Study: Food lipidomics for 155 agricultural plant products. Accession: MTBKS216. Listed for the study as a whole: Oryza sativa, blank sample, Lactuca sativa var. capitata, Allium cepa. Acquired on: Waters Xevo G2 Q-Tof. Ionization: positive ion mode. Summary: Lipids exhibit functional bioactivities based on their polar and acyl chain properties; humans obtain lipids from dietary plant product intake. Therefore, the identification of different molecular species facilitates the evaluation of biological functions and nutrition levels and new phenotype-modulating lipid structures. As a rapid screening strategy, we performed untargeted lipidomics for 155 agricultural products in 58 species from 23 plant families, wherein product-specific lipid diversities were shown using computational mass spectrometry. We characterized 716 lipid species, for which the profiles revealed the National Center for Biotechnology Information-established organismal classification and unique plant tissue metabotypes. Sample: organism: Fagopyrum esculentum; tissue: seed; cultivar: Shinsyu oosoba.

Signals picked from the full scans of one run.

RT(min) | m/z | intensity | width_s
14.13 | 251.1894 | 7.8e2 | 5
14.13 | 255.1237 | 7.4e2 | 6
14.13 | 197.1548 | 6.4e2 | 2
14.13 | 141.0928 | 1.1e3 | 4
14.13 | 271.1894 | 9.0e2 | 2
14.13 | 237.1128 | 7.0e2 | 2
14.13 | 239.1272 | 6.6e2 | 4
14.13 | 237.1527 | 6.1e2 | 3
14.14 | 179.1071 | 1.0e3 | 1
14.14 | 183.1402 | 5.9e2 | 3
14.14 | 274.1605 | 1.3e3 | 2
14.14 | 213.1126 | 1.2e3 | 7
14.14 | 139.0451 | 9.6e2 | 3
14.14 | 272.1505 | 8.0e2 | 6
14.14 | 269.1404 | 7.2e2 | 4
14.14 | 105.9536 | 6.2e2 | 2
14.15 | 195.1343 | 1.2e3 | 2
14.15 | 229.1079 | 8.7e2 | 7
14.15 | 255.1955 | 6.9e2 | 6
14.15 | 260.1491 | 1.3e3 | 8
14.16 | 228.1984 | 1.6e3 | 9
14.16 | 225.1123 | 1.3e3 | 4
14.16 | 139.0494 | 1.1e3 | 2
14.16 | 187.0952 | 1.0e3 | 3
14.16 | 197.1179 | 8.9e2 | 9
14.16 | 255.1201 | 6.5e2 | 2
14.16 | 246.1815 | 6.6e2 | 2
14.16 | 201.1142 | 9.1e2 | 9
14.16 | 251.1306 | 7.5e2 | 2
14.17 | 167.1076 | 1.3e3 | 8
14.17 | 288.1817 | 1.1e3 | 9
14.17 | 267.1517 | 9.6e2 | 5
14.17 | 274.1649 | 7.5e2 | 2
14.18 | 213.1489 | 1.1e3 | 6
14.18 | 185.0800 | 6.1e2 | 3
14.18 | 109.0663 | 5.9e2 | 3
14.18 | 211.0964 | 1.1e3 | 13
14.19 | 253.1440 | 1.2e3 | 3
14.19 | 195.1382 | 1.0e3 | 4
14.19 | 177.1297 | 6.2e2 | 2
14.19 | 232.1517 | 6.1e2 | 2
14.19 | 246.1716 | 1.3e3 | 3
14.19 | 185.1491 | 9.5e2 | 2
14.19 | 235.1341 | 8.1e2 | 2
14.19 | 195.1223 | 6.7e2 | 4
14.19 | 185.1165 | 1.1e3 | 4
14.19 | 127.0768 | 7.4e2 | 2
14.20 | 302.1616 | 7.2e2 | 2
14.20 | 193.1207 | 6.6e2 | 3
14.20 | 228.2016 | 1.1e3 | 2
14.20 | 271.1557 | 8.9e2 | 4
14.20 | 101.0599 | 6.4e2 | 3
14.21 | 276.1420 | 9.0e2 | 1
14.21 | 311.1694 | 6.7e2 | 2
14.21 | 302.1949 | 6.6e2 | 3
14.21 | 199.0972 | 6.4e2 | 2
14.21 | 253.1771 | 6.3e2 | 5
14.21 | 199.1329 | 6.0e2 | 3
14.21 | 171.1482 | 1.1e3 | 3
14.21 | 134.1185 | 8.0e2 | 1
14.21 | 255.1247 | 7.2e2 | 5
14.22 | 213.1105 | 1.4e3 | 3
14.22 | 149.0263 | 8.9e2 | 3
14.22 | 267.1580 | 8.2e2 | 3
14.22 | 209.1182 | 1.2e3 | 19
14.22 | 213.1492 | 8.8e2 | 8
14.22 | 269.1371 | 8.2e2 | 3
14.22 | 195.1259 | 6.2e2 | 2
14.22 | 318.1919 | 6.1e2 | 1
14.23 | 271.1900 | 8.1e2 | 2
14.23 | 274.1674 | 7.9e2 | 2
14.23 | 227.1666 | 8.1e2 | 1
14.23 | 246.1667 | 7.3e2 | 2
14.23 | 111.0821 | 6.4e2 | 2
14.24 | 123.0818 | 1.3e3 | 16
14.24 | 241.1421 | 7.2e2 | 2
14.24 | 237.1498 | 6.6e2 | 3
14.24 | 237.1113 | 6.6e2 | 5
14.25 | 228.1974 | 1.3e3 | 16
14.25 | 137.0942 | 7.3e2 | 2
14.25 | 199.0942 | 6.0e2 | 3
14.25 | 188.9591 | 1.5e3 | 5
14.26 | 251.1855 | 1.0e3 | 5
14.26 | 253.1432 | 8.5e2 | 2
14.26 | 165.0946 | 8.0e2 | 9
14.26 | 223.1332 | 6.5e2 | 12
14.26 | 302.1982 | 6.1e2 | 5
14.26 | 211.0981 | 8.7e2 | 4
14.27 | 251.1266 | 1.1e3 | 2
14.27 | 253.1809 | 6.1e2 | 2
14.27 | 225.1116 | 9.2e2 | 4
14.27 | 246.1723 | 7.7e2 | 3
14.27 | 271.1567 | 6.0e2 | 3
14.28 | 279.1589 | 1.1e3 | 7
14.28 | 171.1018 | 1.1e3 | 9
14.28 | 171.1475 | 9.4e2 | 2
14.28 | 179.1077 | 6.7e2 | 7
14.28 | 195.1185 | 6.1e2 | 1
14.28 | 167.1088 | 1.3e3 | 5
14.28 | 269.1759 | 7.7e2 | 6
